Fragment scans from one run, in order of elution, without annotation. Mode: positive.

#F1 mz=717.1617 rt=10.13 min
115.079 (55), 117.096 (100), 133.091 (79), 157.126 (81), 175.136 (73), 233.178 (54), 389.254 (53), 405.249 (49), 417.269 (50), 447.294 (49), 468.298 (50), 477.305 (45), 482.315 (58), 505.334 (65), 621.416 (48), 651.432 (52), 668.445 (43), 715.467 (57)

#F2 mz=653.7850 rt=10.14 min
99.086 (29), 115.081 (32), 117.094 (61), 133.089 (30), 175.137 (44), 380.247 (33), 389.254 (57), 409.270 (32), 417.266 (36), 438.290 (38), 446.287 (31), 447.295 (74), 448.296 (33), 505.336 (52), 563.380 (46), 621.417 (43), 651.939 (77), 652.191 (100)

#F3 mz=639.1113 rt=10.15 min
87.049 (47), 108.090 (40), 117.095 (100), 157.107 (34), 175.136 (42), 233.178 (34), 389.254 (87), 405.249 (35), 419.262 (36), 447.293 (88), 477.304 (36), 505.335 (66), 563.377 (45), 621.422 (51), 635.665 (59), 636.934 (36), 637.184 (37), 637.436 (46)

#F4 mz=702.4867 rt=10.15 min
87.049 (42), 89.065 (38), 99.085 (51), 108.091 (42), 117.096 (100), 133.090 (38), 137.110 (33), 157.125 (42), 175.137 (67), 233.177 (37), 453.299 (38), 463.290 (38), 505.333 (35), 699.478 (62), 699.723 (66), 699.977 (66), 700.221 (35), 700.468 (56)

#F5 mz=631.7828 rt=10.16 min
117.096 (69), 175.135 (69), 366.231 (62), 380.250 (64), 389.252 (79), 395.254 (61), 409.269 (56), 419.264 (68), 424.279 (100), 438.289 (65), 447.294 (94), 453.295 (94), 467.313 (55), 482.312 (59), 505.336 (66), 511.336 (53), 628.748 (55), 629.082 (59)

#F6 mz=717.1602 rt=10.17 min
87.049 (1), 99.085 (1), 117.095 (2), 133.089 (1), 157.126 (1), 175.136 (1), 177.120 (1), 389.252 (1), 403.248 (1), 409.271 (1), 447.293 (1), 467.309 (1), 483.305 (1), 505.336 (1), 563.376 (1), 621.427 (1), 679.457 (1), 717.150 (100)

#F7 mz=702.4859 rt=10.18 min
87.049 (37), 99.084 (48), 115.080 (53), 117.095 (92), 157.125 (38), 175.136 (48), 233.180 (40), 389.254 (49), 424.276 (33), 435.262 (32), 446.287 (31), 447.292 (55), 621.417 (43), 699.472 (100), 699.725 (98), 699.974 (51), 700.228 (51), 700.478 (47)

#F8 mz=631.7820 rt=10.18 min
117.096 (66), 175.138 (53), 366.232 (50), 380.249 (83), 389.252 (100), 395.253 (64), 409.269 (81), 419.263 (61), 424.274 (93), 438.291 (62), 447.295 (96), 453.298 (80), 477.306 (50), 482.318 (73), 496.332 (51), 505.334 (67), 511.336 (51), 563.379 (52)

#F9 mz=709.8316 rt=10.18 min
117.096 (62), 133.091 (45), 157.125 (41), 175.138 (47), 367.221 (41), 389.253 (49), 396.245 (62), 425.266 (41), 447.296 (59), 454.287 (51), 505.336 (41), 570.367 (42), 653.444 (100), 653.770 (80), 654.112 (55), 687.468 (42), 687.797 (41), 707.468 (56)

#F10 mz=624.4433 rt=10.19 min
87.050 (10), 99.085 (11), 108.090 (12), 115.081 (7), 117.095 (14), 137.113 (7), 157.125 (8), 175.138 (14), 233.179 (9), 389.255 (11), 447.294 (10), 505.333 (10), 506.336 (6), 540.006 (12), 563.378 (6), 621.418 (10), 622.029 (100), 622.424 (7)

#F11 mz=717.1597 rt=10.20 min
117.096 (1), 133.091 (1), 175.137 (1), 380.248 (1), 389.254 (1), 396.246 (1), 425.264 (1), 438.290 (1), 447.293 (1), 483.308 (1), 505.335 (1), 563.379 (1), 621.419 (1), 679.458 (1), 702.141 (1), 702.477 (1), 711.453 (1), 717.151 (100)

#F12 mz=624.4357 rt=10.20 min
87.049 (9), 99.085 (8), 108.091 (7), 117.095 (15), 157.126 (7), 175.138 (11), 233.178 (7), 361.223 (6), 389.253 (5), 433.278 (5), 447.296 (11), 491.322 (5), 505.338 (10), 540.011 (11), 563.374 (8), 621.421 (14), 622.030 (100), 622.420 (6)

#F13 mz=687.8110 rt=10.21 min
87.048 (48), 99.084 (42), 117.095 (79), 133.091 (37), 157.126 (41), 175.137 (67), 233.180 (37), 389.256 (48), 419.268 (40), 424.282 (34), 447.292 (53), 505.337 (40), 621.416 (36), 651.428 (36), 684.963 (61), 685.213 (100), 685.465 (75), 685.713 (48)

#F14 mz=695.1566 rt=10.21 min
117.094 (54), 175.136 (73), 389.254 (64), 403.251 (61), 432.273 (63), 447.296 (77), 461.296 (74), 490.314 (67), 519.338 (72), 548.359 (49), 563.379 (51), 638.766 (81), 639.100 (89), 639.434 (50), 692.459 (53), 692.795 (67), 693.131 (59), 693.453 (100)

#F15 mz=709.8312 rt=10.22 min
117.096 (57), 133.090 (35), 175.137 (43), 396.243 (55), 425.263 (43), 447.297 (64), 454.287 (58), 467.309 (41), 483.306 (35), 505.336 (48), 512.328 (39), 541.350 (40), 653.438 (35), 687.465 (89), 687.799 (100), 688.130 (74), 707.473 (48), 707.803 (35)

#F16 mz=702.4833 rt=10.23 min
99.085 (1), 117.096 (1), 157.125 (1), 175.137 (1), 389.252 (1), 403.252 (1), 447.291 (1), 461.293 (1), 490.316 (1), 505.336 (1), 519.331 (1), 563.378 (1), 621.418 (1), 679.464 (1), 699.473 (1), 699.728 (1), 699.974 (1), 702.476 (100)

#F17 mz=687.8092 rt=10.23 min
87.049 (1), 99.085 (1), 108.090 (1), 115.079 (1), 117.095 (1), 157.127 (1), 175.137 (1), 233.179 (1), 389.252 (1), 409.268 (1), 447.294 (2), 505.332 (1), 621.423 (1), 684.968 (1), 685.219 (1), 685.460 (1), 685.719 (1), 687.799 (100)

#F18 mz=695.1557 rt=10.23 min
117.096 (100), 133.090 (72), 175.138 (58), 374.234 (55), 380.249 (56), 389.254 (63), 403.252 (75), 409.271 (60), 432.273 (80), 438.290 (71), 447.296 (94), 461.292 (80), 490.316 (73), 519.336 (74), 548.351 (58), 639.102 (69), 672.790 (55), 693.456 (87)

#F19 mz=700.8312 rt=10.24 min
117.095 (12), 157.125 (11), 175.138 (10), 233.177 (9), 389.253 (13), 409.269 (9), 447.293 (12), 461.292 (13), 490.315 (9), 505.336 (10), 563.377 (12), 621.424 (11), 679.464 (13), 697.130 (75), 697.466 (100), 697.802 (76), 698.138 (25), 698.477 (14)

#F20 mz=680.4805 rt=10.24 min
117.095 (100), 175.136 (58), 389.253 (52), 409.269 (55), 410.263 (82), 431.284 (51), 438.290 (55), 439.281 (67), 439.780 (53), 447.295 (91), 468.307 (60), 497.321 (54), 505.335 (69), 677.450 (74), 677.506 (70), 677.784 (62), 678.118 (65), 678.451 (77)

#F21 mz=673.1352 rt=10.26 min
87.049 (19), 99.086 (14), 108.091 (26), 115.080 (18), 117.094 (41), 137.111 (13), 157.126 (18), 175.135 (32), 233.177 (16), 389.253 (22), 405.246 (15), 447.297 (32), 491.316 (13), 505.335 (23), 507.320 (13), 563.380 (19), 621.416 (15), 671.441 (100)

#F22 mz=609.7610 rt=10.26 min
87.049 (61), 108.091 (68), 115.081 (30), 117.095 (96), 137.111 (38), 157.126 (41), 175.136 (62), 233.176 (35), 313.200 (40), 331.212 (31), 375.238 (27), 389.250 (73), 433.274 (39), 447.293 (100), 467.315 (30), 505.340 (86), 506.347 (26), 563.375 (61)

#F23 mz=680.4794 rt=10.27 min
117.095 (100), 175.137 (74), 380.249 (74), 381.239 (60), 389.254 (89), 391.235 (56), 409.270 (71), 410.264 (96), 438.289 (61), 439.283 (93), 447.295 (82), 468.300 (95), 468.803 (63), 497.321 (100), 505.337 (65), 526.342 (61), 677.449 (55), 678.449 (73)

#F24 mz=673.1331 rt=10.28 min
108.091 (1), 115.080 (1), 117.096 (2), 157.127 (1), 175.137 (1), 233.179 (1), 389.252 (1), 417.268 (1), 438.291 (1), 446.289 (1), 447.294 (2), 463.290 (1), 475.309 (1), 505.335 (1), 563.375 (1), 621.425 (1), 671.441 (2), 673.124 (100)

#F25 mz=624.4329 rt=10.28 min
117.096 (1), 389.253 (1), 431.282 (1), 433.279 (1), 447.294 (1), 460.303 (1), 491.320 (1), 505.337 (1), 540.011 (1), 549.360 (1), 563.378 (1), 607.407 (1), 621.419 (1), 622.032 (8), 622.421 (1), 624.426 (100)

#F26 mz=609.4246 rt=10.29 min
108.091 (44), 117.095 (63), 157.126 (51), 175.136 (63), 233.177 (48), 313.202 (42), 371.243 (54), 380.252 (53), 389.253 (71), 409.271 (37), 438.291 (43), 447.299 (100), 505.335 (82), 563.377 (68)

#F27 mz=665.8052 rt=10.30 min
117.095 (42), 175.137 (30), 388.246 (33), 389.252 (33), 409.272 (39), 417.269 (32), 438.292 (33), 446.291 (46), 447.294 (44), 463.289 (28), 475.308 (31), 504.328 (38), 505.333 (35), 662.950 (79), 663.197 (100), 663.448 (96), 663.699 (59), 663.951 (30)

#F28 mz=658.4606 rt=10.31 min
87.049 (55), 99.086 (55), 108.091 (69), 115.080 (81), 117.096 (87), 157.127 (90), 175.137 (100), 233.177 (58), 371.238 (43), 389.253 (93), 447.297 (86), 463.289 (45), 505.336 (71), 563.377 (67), 621.420 (85), 656.434 (58), 656.679 (67), 656.930 (58)

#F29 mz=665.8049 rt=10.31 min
117.096 (50), 380.248 (31), 388.249 (42), 389.254 (36), 405.248 (30), 409.270 (36), 417.269 (41), 438.294 (37), 446.288 (42), 447.293 (49), 467.311 (28), 475.308 (36), 504.326 (37), 505.336 (32), 662.950 (60), 663.198 (97), 663.447 (100), 663.701 (48)

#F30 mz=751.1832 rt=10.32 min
99.085 (1), 115.080 (1), 117.095 (1), 133.089 (1), 157.126 (1), 175.137 (1), 389.243 (1), 447.286 (1), 505.326 (1), 563.368 (1), 621.417 (1), 672.799 (1), 673.117 (1), 708.212 (1), 736.162 (1), 736.496 (1), 749.519 (1), 751.174 (100)

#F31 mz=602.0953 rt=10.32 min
117.095 (56), 186.128 (33), 313.204 (33), 331.212 (38), 342.222 (37), 351.229 (37), 380.248 (64), 389.254 (100), 409.268 (93), 409.770 (39), 438.291 (79), 438.794 (44), 447.295 (93), 467.311 (64), 467.813 (40), 496.329 (44), 505.336 (49), 563.378 (42)

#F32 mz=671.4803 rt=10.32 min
117.096 (54), 175.136 (24), 388.243 (30), 389.254 (51), 405.250 (28), 417.270 (29), 438.289 (29), 446.288 (34), 447.293 (44), 467.309 (27), 475.308 (28), 505.337 (51), 563.375 (36), 621.423 (45), 667.781 (41), 668.114 (100), 668.453 (80), 668.781 (40)

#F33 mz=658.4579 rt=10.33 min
99.085 (1), 108.090 (1), 115.080 (1), 117.096 (2), 157.127 (1), 175.137 (1), 186.129 (1), 233.179 (1), 389.254 (1), 419.261 (1), 424.276 (1), 447.294 (1), 482.316 (1), 505.336 (1), 563.378 (1), 621.419 (1), 651.432 (1), 658.449 (100)

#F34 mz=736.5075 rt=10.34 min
87.048 (1), 117.096 (1), 133.091 (1), 157.127 (1), 175.137 (1), 389.254 (1), 439.276 (1), 447.296 (1), 504.332 (1), 687.795 (1), 697.457 (1), 721.482 (1), 721.823 (1), 732.752 (1), 732.995 (1), 733.245 (1), 733.495 (1), 736.498 (100)

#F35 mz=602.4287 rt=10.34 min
117.095 (59), 175.137 (35), 313.202 (42), 331.209 (37), 351.229 (44), 371.244 (36), 380.251 (72), 380.752 (38), 389.254 (100), 409.271 (89), 409.773 (38), 438.292 (84), 438.794 (48), 447.295 (87), 467.313 (65), 467.814 (37), 496.333 (53), 505.336 (72)

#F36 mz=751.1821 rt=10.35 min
117.096 (1), 157.125 (1), 175.137 (1), 380.251 (1), 389.244 (1), 418.259 (1), 447.283 (1), 505.332 (1), 563.367 (1), 621.420 (1), 679.459 (1), 680.465 (1), 721.492 (1), 721.821 (1), 736.162 (1), 736.496 (1), 737.501 (1), 751.173 (100)

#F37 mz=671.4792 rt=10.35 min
117.095 (30), 331.212 (21), 347.204 (24), 388.244 (23), 389.254 (25), 405.248 (20), 409.266 (27), 417.267 (19), 438.287 (29), 447.295 (42), 505.333 (34), 563.381 (22), 621.415 (24), 637.411 (20), 667.782 (67), 668.117 (100), 668.450 (94), 668.783 (36)

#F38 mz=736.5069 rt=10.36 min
99.086 (1), 115.080 (1), 117.095 (1), 133.090 (1), 175.137 (1), 389.256 (1), 396.245 (1), 447.295 (1), 454.286 (1), 467.306 (1), 483.306 (1), 505.337 (1), 541.353 (1), 563.382 (1), 721.491 (1), 732.743 (1), 733.003 (1), 736.497 (100)

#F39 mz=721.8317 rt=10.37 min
99.086 (1), 115.080 (1), 117.096 (1), 133.091 (1), 175.135 (1), 447.297 (1), 504.334 (1), 505.336 (1), 511.338 (1), 695.452 (1), 702.140 (1), 709.478 (1), 718.971 (1), 719.159 (1), 719.220 (1), 719.474 (2), 719.720 (1), 721.821 (100)

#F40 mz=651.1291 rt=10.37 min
117.096 (49), 175.138 (37), 361.222 (36), 366.232 (41), 389.253 (38), 395.254 (56), 409.268 (48), 419.263 (50), 424.273 (56), 424.776 (36), 438.290 (44), 447.294 (68), 453.296 (60), 467.313 (40), 477.305 (40), 482.314 (57), 505.336 (42), 649.425 (100)

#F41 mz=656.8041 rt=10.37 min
117.095 (96), 175.136 (56), 389.254 (84), 395.255 (78), 409.267 (52), 419.267 (59), 424.274 (63), 447.294 (97), 453.297 (60), 477.302 (69), 505.335 (100), 535.348 (59), 563.378 (84), 621.420 (83), 651.430 (70), 653.436 (70), 653.773 (89), 654.110 (86)

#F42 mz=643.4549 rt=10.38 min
87.051 (23), 108.091 (42), 115.081 (34), 117.095 (42), 137.111 (35), 157.125 (37), 175.138 (48), 371.241 (23), 389.253 (35), 447.295 (33), 505.337 (29), 563.376 (31), 621.419 (34), 640.936 (64), 641.186 (68), 641.437 (100), 641.685 (44), 641.930 (26)

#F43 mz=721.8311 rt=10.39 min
99.086 (1), 108.091 (1), 117.095 (1), 133.091 (1), 157.126 (1), 175.135 (1), 186.130 (1), 389.250 (1), 410.261 (1), 447.294 (1), 505.332 (1), 679.456 (1), 718.965 (1), 719.225 (1), 719.475 (1), 721.821 (100)

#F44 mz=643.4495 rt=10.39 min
99.085 (28), 108.089 (69), 117.095 (72), 137.111 (37), 157.126 (35), 175.136 (68), 371.241 (31), 375.238 (31), 389.253 (46), 438.287 (29), 447.293 (51), 505.339 (49), 563.376 (52), 621.416 (29), 640.938 (70), 641.184 (100), 641.430 (63), 641.686 (64)

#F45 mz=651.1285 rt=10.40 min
117.095 (37), 361.222 (39), 380.246 (37), 389.250 (38), 395.252 (56), 409.269 (36), 419.262 (34), 424.276 (47), 424.773 (33), 438.288 (43), 447.294 (62), 453.295 (62), 467.309 (39), 482.314 (56), 496.333 (31), 505.332 (32), 511.337 (32), 649.424 (100)

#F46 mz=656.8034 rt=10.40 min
117.095 (64), 389.252 (83), 395.253 (62), 409.265 (48), 419.265 (44), 424.271 (57), 438.289 (48), 447.294 (100), 453.297 (47), 477.308 (43), 505.337 (73), 535.351 (51), 563.373 (45), 621.418 (61), 651.434 (64), 653.433 (73), 653.776 (48), 654.105 (45)

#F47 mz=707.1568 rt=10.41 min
99.084 (46), 108.090 (40), 117.095 (100), 137.111 (36), 157.126 (43), 175.136 (70), 233.181 (39), 424.274 (46), 447.293 (54), 453.295 (47), 482.316 (37), 679.457 (53), 687.465 (49), 687.793 (48), 704.145 (39), 704.210 (38), 704.460 (50), 705.498 (69)

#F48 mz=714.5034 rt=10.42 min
117.096 (56), 377.219 (30), 402.259 (29), 410.261 (29), 432.275 (42), 447.295 (43), 461.293 (41), 467.310 (29), 468.302 (30), 490.314 (35), 519.337 (29), 548.357 (31), 658.111 (100), 658.449 (91), 658.779 (61), 692.470 (30), 710.980 (51), 711.473 (40)

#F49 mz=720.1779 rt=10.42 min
117.096 (11), 175.136 (8), 389.251 (12), 403.250 (8), 432.269 (11), 433.280 (8), 447.292 (11), 467.311 (8), 490.313 (11), 505.335 (13), 519.337 (10), 621.423 (9), 679.464 (10), 716.478 (73), 716.815 (100), 717.148 (59), 717.481 (29), 717.817 (12)

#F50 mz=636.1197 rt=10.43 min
117.096 (100), 175.137 (52), 351.228 (49), 373.240 (59), 375.239 (84), 380.250 (70), 389.252 (85), 402.259 (79), 409.270 (82), 431.282 (79), 433.280 (74), 438.295 (71), 438.795 (54), 447.295 (77), 460.301 (100), 467.312 (60), 489.325 (86), 505.337 (57)

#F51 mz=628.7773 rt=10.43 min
87.049 (52), 99.085 (62), 108.089 (58), 115.079 (43), 117.094 (90), 137.111 (48), 175.136 (94), 233.180 (51), 371.244 (42), 389.250 (80), 409.269 (60), 447.293 (100), 487.326 (43), 505.336 (90), 506.338 (48), 563.376 (65), 621.422 (67), 625.422 (57)

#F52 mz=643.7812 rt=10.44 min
117.095 (1), 389.255 (1), 409.272 (1), 431.282 (1), 433.277 (1), 447.296 (1), 460.304 (1), 505.337 (1), 549.362 (1), 563.378 (1), 621.418 (1), 640.936 (2), 641.186 (2), 641.437 (2), 641.688 (1), 641.929 (1), 642.179 (1), 643.773 (100)

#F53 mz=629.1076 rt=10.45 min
108.091 (35), 115.079 (18), 117.096 (54), 137.111 (20), 157.127 (32), 166.129 (23), 175.137 (44), 233.179 (21), 371.242 (24), 389.254 (45), 409.270 (19), 438.291 (21), 447.298 (45), 467.315 (20), 505.338 (32), 563.381 (29), 621.419 (41), 627.414 (100)

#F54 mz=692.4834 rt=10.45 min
87.050 (29), 99.086 (38), 115.078 (30), 117.095 (52), 157.126 (39), 175.138 (82), 233.179 (40), 388.247 (31), 389.258 (39), 446.290 (31), 447.293 (48), 475.309 (37), 505.337 (42), 563.376 (37), 675.192 (31), 688.971 (100), 689.217 (73), 689.477 (45)

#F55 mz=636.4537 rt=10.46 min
117.095 (48), 351.230 (53), 373.241 (49), 375.237 (52), 380.249 (59), 389.253 (82), 402.263 (70), 409.271 (60), 431.285 (90), 433.279 (61), 438.292 (87), 447.296 (100), 460.303 (91), 460.807 (43), 467.314 (55), 489.324 (81), 491.324 (43), 505.335 (51)

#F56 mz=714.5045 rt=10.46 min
117.095 (53), 175.138 (38), 380.248 (39), 403.251 (32), 447.295 (37), 461.294 (40), 490.314 (34), 519.337 (34), 548.355 (33), 658.112 (36), 658.449 (32), 692.138 (95), 692.473 (100), 692.806 (65), 693.142 (32), 710.981 (54), 711.480 (31), 712.472 (35)

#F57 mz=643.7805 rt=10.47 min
117.095 (1), 389.256 (1), 402.261 (1), 431.284 (1), 433.279 (1), 447.295 (1), 460.305 (1), 489.326 (1), 505.336 (1), 563.377 (1), 621.421 (1), 640.932 (1), 641.187 (2), 641.437 (2), 641.683 (1), 641.928 (2), 642.177 (2), 643.773 (100)

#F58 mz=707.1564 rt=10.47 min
117.096 (1), 175.138 (1), 389.253 (1), 409.267 (1), 410.261 (1), 438.288 (1), 439.278 (1), 447.297 (1), 467.308 (1), 468.302 (1), 497.323 (1), 505.335 (1), 526.341 (1), 563.375 (1), 621.418 (1), 679.462 (1), 681.441 (1), 707.146 (100)

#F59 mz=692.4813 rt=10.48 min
117.096 (1), 175.138 (1), 233.179 (1), 389.253 (1), 405.245 (1), 409.273 (1), 447.294 (1), 475.311 (1), 504.330 (1), 505.335 (1), 563.378 (1), 621.415 (1), 679.454 (1), 688.968 (2), 689.221 (1), 689.471 (1), 689.723 (1), 692.471 (100)

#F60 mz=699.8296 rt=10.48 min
117.095 (54), 175.137 (45), 381.241 (56), 389.252 (48), 409.266 (48), 410.258 (53), 438.291 (71), 439.283 (66), 447.295 (78), 468.303 (69), 497.323 (63), 526.345 (48), 555.365 (51), 643.436 (68), 643.776 (70), 677.459 (45), 697.210 (51), 697.465 (100)

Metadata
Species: Mus musculus
Acquired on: impact
Preparation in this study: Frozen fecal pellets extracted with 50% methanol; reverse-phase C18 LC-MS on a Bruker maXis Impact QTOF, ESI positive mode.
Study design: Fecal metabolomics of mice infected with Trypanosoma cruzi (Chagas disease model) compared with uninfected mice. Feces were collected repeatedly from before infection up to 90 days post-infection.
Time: day 7 post-infection
Material: feces
Treatment: Trypanosoma cruzi infection (CL+Luc)
Method: LC-MS C18 positive ESI, maXis Impact
Extract: 50% methanol
Health: Chagas disease (infected)
Infection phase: post
Latitude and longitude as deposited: 32.84 N, 117.26 W
